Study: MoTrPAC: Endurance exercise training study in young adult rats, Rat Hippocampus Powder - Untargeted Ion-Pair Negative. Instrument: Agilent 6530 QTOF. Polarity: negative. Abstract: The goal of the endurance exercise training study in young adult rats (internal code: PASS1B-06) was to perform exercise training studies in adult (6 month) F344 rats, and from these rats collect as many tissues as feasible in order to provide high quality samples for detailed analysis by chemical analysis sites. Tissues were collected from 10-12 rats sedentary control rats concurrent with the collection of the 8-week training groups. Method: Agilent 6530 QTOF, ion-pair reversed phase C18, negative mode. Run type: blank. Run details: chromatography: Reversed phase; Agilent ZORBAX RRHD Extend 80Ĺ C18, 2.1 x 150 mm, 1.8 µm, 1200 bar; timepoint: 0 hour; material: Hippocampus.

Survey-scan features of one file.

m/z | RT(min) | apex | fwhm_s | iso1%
532.921 | 2.07 | 2.4e3 | 35 | -
381.009 | 2.09 | 7.3e3 | 45 | -
638.974 | 2.09 | 6.0e3 | 35 | -
299.006 | 2.09 | 4.1e3 | 34 | -
732.931 | 2.09 | 2.8e3 | 44 | -
632.956 | 2.09 | 2.4e3 | 37 | -
802.977 | 2.09 | 2.3e3 | 30 | 38
614.983 | 2.09 | 2.0e3 | 46 | -
556.971 | 2.10 | 8.0e3 | 50 | 18
217.003 | 2.10 | 6.6e3 | 56 | -
621.001 | 2.10 | 5.9e3 | 23 | 21
480.985 | 2.10 | 5.4e3 | 46 | -
545.015 | 2.12 | 4.2e3 | 34 | 27
374.992 | 2.12 | 4.0e3 | 37 | -
714.959 | 2.12 | 3.1e3 | 41 | -
796.962 | 2.12 | 2.4e3 | 26 | -
878.964 | 2.12 | 2.0e3 | 21 | -
141.017 | 2.20 | 3.6e3 | 13 | -
476.076 | 2.20 | 2.7e3 | 7 | -
716.066 | 2.20 | 2.1e3 | 22 | -
143.991 | 2.20 | 2.0e3 | 8 | -
216.854 | 2.24 | 4.9e3 | 79 | -
540.106 | 2.37 | 3.6e3 | 10 | -
634.064 | 2.37 | 2.9e3 | 21 | -
588.027 | 2.37 | 2.0e3 | 19 | -
458.103 | 2.38 | 4.0e3 | 22 | -
294.097 | 2.38 | 2.2e3 | 8 | -
116.929 | 2.40 | 1.1e4 | 68 | -
552.061 | 2.40 | 3.8e3 | 11 | -
376.100 | 2.40 | 3.7e3 | 10 | -
453.194 | 2.40 | 3.2e3 | 7 | -
535.196 | 2.40 | 3.1e3 | 8 | -
558.078 | 2.40 | 2.8e3 | 10 | -
534.088 | 2.40 | 2.8e3 | 12 | -
616.092 | 2.40 | 2.2e3 | 20 | -
130.944 | 2.43 | 4.1e3 | 24 | -
574.956 | 2.53 | 2.2e3 | 10 | -
614.921 | 2.55 | 2.1e3 | 17 | -
422.997 | 2.65 | 2.2e3 | 21 | -
498.983 | 3.17 | 2.6e3 | 31 | -
574.949 | 3.22 | 2.0e3 | 20 | -
529.924 | 4.55 | 2.8e3 | 83 | 32
511.951 | 4.58 | 2.2e3 | 82 | -
365.919 | 4.60 | 2.3e3 | 45 | -
158.939 | 4.75 | 1.2e4 | 113 | 21
429.949 | 4.78 | 2.1e3 | 77 | -
980.017 | 5.23 | 2.1e5 | 4 | 20
1037.931 | 5.23 | 3.2e4 | 4 | 34
1051.947 | 5.23 | 2.3e4 | 4 | 25
1079.942 | 5.23 | 1.6e4 | 4 | -
966.001 | 5.23 | 5.5e3 | 3 | -
955.971 | 5.23 | 5.1e3 | 3 | -
1122.958 | 5.23 | 4.9e3 | 4 | -
291.989 | 5.31 | 2.3e3 | 34 | -
118.925 | 5.43 | 2.8e3 | 61 | -
362.292 | 5.58 | 2.0e3 | 6 | -
102.976 | 5.63 | 2.9e3 | 34 | -
234.976 | 5.86 | 5.4e3 | 5 | -
201.958 | 5.86 | 2.6e3 | 7 | -
236.971 | 5.86 | 2.5e3 | 6 | -
310.202 | 5.88 | 7.1e3 | 5 | 26
422.931 | 5.88 | 2.8e3 | 30 | -
131.929 | 5.94 | 3.0e3 | 6 | -
115.921 | 5.96 | 2.3e3 | 9 | -
955.971 | 5.96 | 2.1e3 | 5 | 28
116.929 | 5.98 | 3.7e4 | 5 | -
130.944 | 5.98 | 1.5e4 | 8 | -
346.296 | 5.98 | 1.5e4 | 5 | 17
59.014 | 5.98 | 8.4e3 | 7 | -
368.154 | 5.98 | 8.1e3 | 4 | 22
476.141 | 5.98 | 7.7e3 | 4 | 38
462.126 | 5.98 | 7.2e3 | 5 | -
99.926 | 5.98 | 5.6e3 | 6 | -
100.933 | 5.98 | 4.0e3 | 5 | -
132.924 | 5.98 | 3.8e3 | 17 | -
463.126 | 5.98 | 3.6e3 | 4 | -
131.943 | 5.98 | 2.8e3 | 7 | -
134.895 | 5.98 | 2.5e3 | 5 | -
486.089 | 5.98 | 2.2e3 | 4 | -
117.929 | 5.99 | 3.6e3 | 6 | -
490.157 | 5.99 | 2.9e3 | 7 | -
114.935 | 5.99 | 2.8e3 | 5 | -
216.854 | 5.99 | 2.3e3 | 12 | -
500.106 | 5.99 | 2.2e3 | 5 | 31
490.986 | 6.03 | 2.1e3 | 6 | -
955.972 | 6.14 | 4.4e3 | 7 | 18
134.895 | 6.14 | 4.2e3 | 7 | -
516.955 | 6.23 | 4.8e3 | 12 | -
340.995 | 6.23 | 4.1e3 | 12 | -
299.006 | 6.23 | 3.8e3 | 12 | -
440.969 | 6.23 | 3.0e3 | 12 | -
416.980 | 6.23 | 3.0e3 | 12 | -
434.951 | 6.23 | 2.6e3 | 20 | -
640.944 | 6.23 | 2.5e3 | 12 | -
556.967 | 6.23 | 2.5e3 | 21 | -
498.983 | 6.24 | 6.5e3 | 14 | 17
480.983 | 6.24 | 5.3e3 | 12 | 24
580.987 | 6.24 | 4.5e3 | 12 | -
616.922 | 6.24 | 2.2e3 | 14 | -
587.004 | 6.26 | 4.9e3 | 13 | 25
598.958 | 6.26 | 4.0e3 | 12 | -
680.961 | 6.26 | 2.3e3 | 10 | 23
664.963 | 6.26 | 2.2e3 | 13 | -
474.967 | 6.26 | 2.2e3 | 20 | -
422.998 | 6.28 | 1.2e4 | 11 | -
505.001 | 6.28 | 9.3e3 | 12 | -
622.974 | 6.28 | 3.6e3 | 13 | 19
540.971 | 6.28 | 3.1e3 | 11 | 30
387.026 | 6.28 | 3.0e3 | 12 | -
546.989 | 6.28 | 2.6e3 | 12 | -
518.950 | 6.28 | 2.4e3 | 11 | -
511.018 | 6.28 | 2.1e3 | 12 | -
217.003 | 6.29 | 5.8e3 | 13 | -
381.009 | 6.29 | 4.6e3 | 20 | -
469.029 | 6.29 | 2.3e3 | 14 | -
374.992 | 6.29 | 2.0e3 | 16 | -
374.014 | 6.34 | 2.3e3 | 10 | -
453.068 | 6.36 | 2.9e3 | 6 | -
398.068 | 6.38 | 4.3e3 | 6 | -
365.047 | 6.38 | 3.5e3 | 6 | -
628.116 | 6.38 | 3.0e3 | 4 | -
604.063 | 6.38 | 2.9e3 | 6 | -
453.986 | 6.38 | 2.8e3 | 11 | -
283.044 | 6.38 | 2.6e3 | 4 | -
562.075 | 6.38 | 2.2e3 | 5 | -
438.023 | 6.38 | 2.2e3 | 6 | -
565.026 | 6.38 | 2.2e3 | 7 | -
371.064 | 6.38 | 2.1e3 | 7 | -
440.053 | 6.38 | 2.1e3 | 5 | -
529.055 | 6.38 | 2.1e3 | 6 | -
207.058 | 6.39 | 9.3e3 | 6 | -
431.089 | 6.39 | 6.2e3 | 4 | -
513.091 | 6.39 | 5.9e3 | 5 | -
546.112 | 6.39 | 4.9e3 | 4 | -
471.044 | 6.39 | 4.2e3 | 5 | -
480.071 | 6.39 | 4.2e3 | 5 | -
522.059 | 6.39 | 3.6e3 | 6 | -
437.105 | 6.39 | 3.4e3 | 4 | -
571.041 | 6.39 | 3.3e3 | 7 | -
356.020 | 6.39 | 3.1e3 | 4 | -
404.084 | 6.39 | 3.0e3 | 5 | -
486.088 | 6.39 | 2.9e3 | 8 | -
493.026 | 6.39 | 2.8e3 | 5 | -
407.036 | 6.39 | 2.7e3 | 7 | -
555.079 | 6.39 | 2.6e3 | 4 | -
519.108 | 6.39 | 2.4e3 | 4 | -
316.065 | 6.39 | 2.4e3 | 4 | -
460.005 | 6.39 | 2.3e3 | 6 | -
207.976 | 6.39 | 2.3e3 | 10 | -
535.989 | 6.39 | 2.2e3 | 8 | -
598.045 | 6.39 | 2.1e3 | 5 | -
637.082 | 6.39 | 2.1e3 | 4 | -
602.033 | 6.39 | 2.1e3 | 5 | -
378.002 | 6.39 | 2.1e3 | 4 | -
92.035 | 6.41 | 7.9e3 | 6 | -
489.040 | 6.41 | 4.2e3 | 8 | -
447.049 | 6.41 | 4.0e3 | 7 | -
414.030 | 6.41 | 3.5e3 | 9 | -
1037.931 | 6.41 | 3.0e3 | 46 | -
250.024 | 6.41 | 2.7e3 | 8 | -
456.018 | 6.43 | 5.2e3 | 11 | -
532.004 | 6.43 | 2.6e3 | 10 | -
620.024 | 6.43 | 2.5e3 | 10 | -
332.027 | 6.43 | 2.2e3 | 9 | -
426.984 | 6.43 | 2.0e3 | 8 | -
538.020 | 6.44 | 4.5e3 | 11 | 23
722.950 | 6.53 | 2.1e3 | 7 | -
416.980 | 6.56 | 2.8e3 | 48 | -
540.970 | 6.58 | 3.5e3 | 64 | -
474.968 | 6.59 | 2.9e3 | 58 | -
640.948 | 6.59 | 2.2e3 | 32 | -
533.032 | 6.61 | 2.3e3 | 8 | -
434.951 | 6.61 | 2.1e3 | 41 | -
451.029 | 6.64 | 2.2e3 | 6 | -
205.077 | 6.66 | 3.3e3 | 7 | -
363.066 | 6.66 | 2.9e3 | 8 | -
569.061 | 6.66 | 2.6e3 | 8 | 30
445.069 | 6.68 | 5.0e3 | 8 | 24
527.074 | 6.68 | 3.3e3 | 7 | 21
524.972 | 6.68 | 2.5e3 | 80 | -
627.042 | 6.68 | 2.1e3 | 7 | -
533.088 | 6.68 | 2.0e3 | 8 | -
451.085 | 6.69 | 3.0e3 | 8 | -
651.062 | 6.69 | 2.4e3 | 7 | -
516.955 | 6.71 | 4.6e3 | 79 | -
576.934 | 6.74 | 2.1e3 | 51 | -
598.958 | 6.76 | 4.3e3 | 79 | -
662.989 | 6.76 | 2.8e3 | 81 | -
498.983 | 6.78 | 6.6e3 | 80 | -
464.988 | 6.78 | 2.4e3 | 55 | -
347.011 | 6.81 | 2.4e3 | 70 | -
700.925 | 6.83 | 2.1e3 | 67 | -
582.959 | 6.83 | 2.1e3 | 32 | -
704.976 | 6.86 | 2.5e3 | 14 | -
558.955 | 6.86 | 2.1e3 | 17 | -
340.994 | 6.89 | 4.1e3 | 83 | -
506.004 | 6.91 | 2.3e3 | 32 | -
658.936 | 6.91 | 2.0e3 | 6 | 30
424.001 | 6.99 | 2.1e3 | 69 | -
398.981 | 7.06 | 3.7e3 | 80 | -
546.989 | 7.06 | 3.6e3 | 84 | -
518.951 | 7.06 | 2.6e3 | 77 | -
600.953 | 7.08 | 2.5e3 | 71 | -
217.003 | 7.09 | 5.9e3 | 82 | -
710.994 | 7.11 | 2.4e3 | 77 | -
698.938 | 7.11 | 2.1e3 | 61 | -
640.949 | 7.14 | 2.1e3 | 42 | -
658.934 | 7.16 | 2.4e3 | 21 | -
664.962 | 7.19 | 2.4e3 | 80 | -
422.997 | 7.21 | 1.1e4 | 82 | -
628.991 | 7.21 | 4.1e3 | 82 | -
556.970 | 7.21 | 2.6e3 | 85 | 37
456.995 | 7.21 | 2.4e3 | 42 | -
616.922 | 7.21 | 2.1e3 | 21 | -
511.017 | 7.24 | 4.2e3 | 69 | -
580.986 | 7.26 | 5.2e3 | 81 | -
522.972 | 7.26 | 4.5e3 | 81 | -
622.973 | 7.26 | 3.7e3 | 81 | -
440.970 | 7.26 | 3.6e3 | 79 | -
680.961 | 7.26 | 3.0e3 | 81 | 41
425.972 | 7.26 | 2.8e3 | 15 | -
1051.946 | 7.26 | 2.6e3 | 102 | -
746.966 | 7.26 | 2.1e3 | 17 | -
505.000 | 7.27 | 1.3e4 | 83 | -
480.984 | 7.27 | 6.9e3 | 83 | 26
305.023 | 7.27 | 2.4e3 | 57 | -
115.921 | 7.29 | 2.5e3 | 34 | -
132.924 | 7.31 | 4.9e3 | 22 | -
469.029 | 7.37 | 4.5e3 | 66 | -
562.985 | 7.44 | 3.2e3 | 86 | -
686.976 | 7.44 | 2.6e3 | 50 | -
100.934 | 7.49 | 2.9e3 | 22 | -
587.003 | 7.52 | 8.8e3 | 81 | 23
387.026 | 7.52 | 6.3e3 | 65 | 15
141.017 | 7.52 | 5.4e3 | 28 | -
130.944 | 7.54 | 1.2e4 | 99 | -
381.009 | 7.54 | 6.4e3 | 83 | -
372.171 | 7.54 | 2.9e3 | 21 | -
429.014 | 7.54 | 2.4e3 | 40 | -
143.991 | 7.54 | 2.3e3 | 30 | -
390.143 | 7.54 | 2.3e3 | 24 | -
704.975 | 7.54 | 2.1e3 | 52 | -
463.012 | 7.56 | 7.1e3 | 86 | -
454.173 | 7.57 | 3.7e3 | 21 | -
299.006 | 7.59 | 3.3e3 | 81 | -
578.166 | 7.59 | 2.5e3 | 19 | -
460.190 | 7.61 | 2.9e3 | 19 | -
564.984 | 7.62 | 2.0e3 | 16 | -
536.176 | 7.64 | 3.0e3 | 19 | -
545.013 | 7.64 | 2.8e3 | 52 | -
214.181 | 7.66 | 5.1e3 | 20 | -
378.188 | 7.66 | 2.7e3 | 20 | -
554.148 | 7.66 | 2.4e3 | 16 | -
296.185 | 7.67 | 3.6e3 | 19 | -
593.020 | 7.67 | 2.8e3 | 69 | -
472.146 | 7.67 | 2.4e3 | 17 | 27
604.975 | 7.71 | 3.8e3 | 81 | -
669.005 | 7.72 | 3.5e3 | 69 | -
507.975 | 7.79 | 2.4e3 | 50 | -
146.966 | 7.81 | 1.1e4 | 31 | -
589.978 | 7.84 | 2.2e3 | 49 | 33
130.944 | 8.52 | 3.9e3 | 32 | -
132.923 | 8.54 | 2.2e3 | 6 | -
361.075 | 8.56 | 3.8e3 | 7 | -
116.928 | 8.56 | 2.1e3 | 27 | -
982.992 | 8.57 | 2.4e5 | 3 | 22
980.018 | 8.57 | 1.7e5 | 3 | 22
1051.946 | 8.57 | 1.8e4 | 3 | 35
1037.932 | 8.57 | 5.6e3 | 3 | -
1062.018 | 8.57 | 2.3e3 | 3 | -
996.008 | 8.57 | 2.3e3 | 5 | -
955.971 | 8.57 | 2.2e3 | 3 | -
61.989 | 9.77 | 9.9e3 | 47 | -
137.037 | 9.77 | 4.6e3 | 6 | -
369.276 | 9.77 | 2.3e3 | 10 | -
59.015 | 9.79 | 3.0e3 | 10 | -
691.275 | 10.55 | 3.5e4 | 5 | 45
408.130 | 10.55 | 2.4e4 | 6 | 25
713.257 | 10.55 | 2.1e4 | 5 | 42
345.134 | 10.55 | 2.0e4 | 6 | 30
1081.380 | 10.55 | 1.2e4 | 5 | 64
427.137 | 10.55 | 1.2e4 | 6 | 22
515.088 | 10.55 | 6.6e3 | 6 | 24
685.044 | 10.55 | 4.5e3 | 6 | 26
591.143 | 10.55 | 3.6e3 | 7 | 34
1163.381 | 10.55 | 2.5e3 | 5 | 66
430.112 | 10.57 | 1.4e4 | 6 | 25
146.966 | 10.57 | 1.4e4 | 11 | -
795.260 | 10.57 | 1.2e4 | 5 | 49
798.235 | 10.57 | 1.1e4 | 5 | 38
445.059 | 10.57 | 7.7e3 | 5 | 29
883.211 | 10.57 | 7.2e3 | 5 | 34
877.262 | 10.57 | 4.9e3 | 5 | 40
600.067 | 10.57 | 4.6e3 | 7 | 36
512.114 | 10.57 | 4.5e3 | 6 | 21
1166.358 | 10.57 | 4.1e3 | 5 | 61
968.189 | 10.57 | 3.9e3 | 5 | 59
1053.166 | 10.57 | 3.6e3 | 6 | 46
880.239 | 10.57 | 2.9e3 | 6 | 51
1138.146 | 10.57 | 2.3e3 | 6 | 55
597.092 | 10.57 | 2.1e3 | 7 | 24
530.038 | 10.57 | 2.1e3 | 5 | -
509.140 | 10.58 | 6.9e3 | 7 | 34
770.022 | 10.58 | 4.1e3 | 6 | 41
854.998 | 10.58 | 3.1e3 | 7 | 39
594.118 | 10.58 | 2.3e3 | 7 | -
527.044 | 10.58 | 2.2e3 | 7 | 34
571.855 | 10.62 | 2.5e3 | 12 | -
656.831 | 10.62 | 2.4e3 | 13 | -
826.786 | 10.65 | 2.7e3 | 10 | -
911.763 | 10.65 | 2.4e3 | 11 | -
741.809 | 10.68 | 2.8e3 | 10 | -
194.988 | 11.20 | 3.6e3 | 6 | -
459.193 | 11.20 | 2.4e3 | 5 | -
443.182 | 11.20 | 2.4e3 | 7 | -
241.010 | 11.20 | 2.3e3 | 5 | -
124.984 | 11.22 | 1.9e4 | 56 | -
178.977 | 11.22 | 4.6e3 | 6 | -
327.196 | 11.22 | 4.3e3 | 58 | 29
115.921 | 11.23 | 3.0e3 | 11 | -
112.986 | 11.27 | 3.7e3 | 9 | -
100.934 | 11.27 | 2.5e3 | 30 | -
326.193 | 11.28 | 2.6e4 | 58 | -
226.995 | 11.28 | 2.6e3 | 11 | -
132.924 | 11.30 | 4.7e3 | 36 | -
130.944 | 11.33 | 1.2e4 | 40 | -
826.787 | 11.37 | 4.5e3 | 7 | -
996.741 | 11.37 | 4.4e3 | 7 | -
1166.695 | 11.37 | 3.9e3 | 8 | -
1081.719 | 11.37 | 3.9e3 | 7 | -
571.854 | 11.37 | 3.6e3 | 8 | -
656.831 | 11.37 | 3.4e3 | 9 | -
486.876 | 11.37 | 2.9e3 | 9 | -
911.764 | 11.38 | 4.1e3 | 8 | -
741.809 | 11.38 | 4.0e3 | 7 | -
316.921 | 11.38 | 3.0e3 | 8 | -
401.898 | 11.38 | 2.3e3 | 9 | -
395.149 | 11.47 | 2.1e3 | 21 | -
402.297 | 11.48 | 4.3e3 | 6 | -
399.323 | 11.48 | 3.1e3 | 8 | 34
231.944 | 11.53 | 2.3e3 | 12 | -
372.214 | 11.55 | 5.7e3 | 7 | 17
366.265 | 11.57 | 4.5e3 | 8 | 32
116.928 | 11.57 | 2.4e3 | 8 | -
212.979 | 11.67 | 6.8e3 | 6 | -
477.184 | 11.68 | 3.7e3 | 5 | -
168.989 | 11.70 | 2.9e3 | 6 | -
357.311 | 11.73 | 2.8e3 | 5 | 29
402.297 | 11.85 | 1.4e4 | 6 | 22
399.323 | 11.85 | 1.1e4 | 9 | 32
339.301 | 11.86 | 5.1e3 | 9 | 29
403.299 | 11.86 | 2.2e3 | 11 | -
244.986 | 11.91 | 2.7e3 | 10 | -
982.992 | 11.98 | 2.1e5 | 3 | 20
980.017 | 11.98 | 1.1e5 | 3 | 23
343.260 | 11.98 | 2.1e3 | 8 | -
432.272 | 12.10 | 4.0e3 | 8 | 40
469.029 | 12.10 | 2.8e3 | 9 | 19
387.026 | 12.10 | 2.7e3 | 7 | -
472.004 | 12.10 | 2.5e3 | 5 | -
465.987 | 12.11 | 3.4e3 | 8 | -
587.004 | 12.11 | 2.5e3 | 10 | -
627.017 | 12.11 | 2.4e3 | 6 | -
422.998 | 12.11 | 2.4e3 | 12 | -
507.975 | 12.11 | 2.4e3 | 13 | -
662.991 | 12.11 | 2.3e3 | 8 | 27
589.977 | 12.11 | 2.1e3 | 8 | -
463.013 | 12.13 | 6.4e3 | 7 | 12
381.009 | 12.13 | 4.4e3 | 6 | 13
545.016 | 12.13 | 3.7e3 | 6 | -
538.999 | 12.13 | 2.8e3 | 7 | 41
299.006 | 12.13 | 2.7e3 | 8 | -
456.996 | 12.13 | 2.5e3 | 9 | -
505.000 | 12.13 | 2.5e3 | 11 | -
219.978 | 12.13 | 2.2e3 | 8 | -
225.927 | 12.15 | 3.4e3 | 15 | -
383.984 | 12.15 | 2.1e3 | 9 | -
374.992 | 12.15 | 2.1e3 | 8 | -
580.988 | 12.16 | 2.2e3 | 11 | -
217.003 | 12.20 | 2.8e3 | 10 | -
389.239 | 12.26 | 3.0e3 | 11 | 22
430.329 | 12.30 | 2.7e3 | 5 | -
414.261 | 12.48 | 4.4e3 | 5 | 40
558.327 | 13.03 | 3.0e3 | 5 | -
659.031 | 13.13 | 2.4e3 | 52 | -
677.039 | 13.13 | 2.0e3 | 9 | -
356.171 | 13.16 | 9.2e3 | 5 | 17
293.176 | 13.18 | 6.1e3 | 6 | 29
378.154 | 13.18 | 5.3e3 | 7 | 22
375.179 | 13.18 | 3.5e3 | 6 | -
723.045 | 13.18 | 2.1e3 | 8 | -
457.181 | 13.20 | 2.0e3 | 5 | -
671.038 | 13.21 | 2.2e3 | 45 | -
843.040 | 13.21 | 2.0e3 | 12 | -
663.028 | 13.25 | 2.2e3 | 13 | -
469.029 | 13.31 | 2.4e3 | 72 | -
651.031 | 13.35 | 2.5e3 | 28 | -
633.032 | 13.36 | 2.9e3 | 49 | -
641.041 | 13.36 | 2.6e3 | 27 | -
699.037 | 13.36 | 2.1e3 | 21 | 63
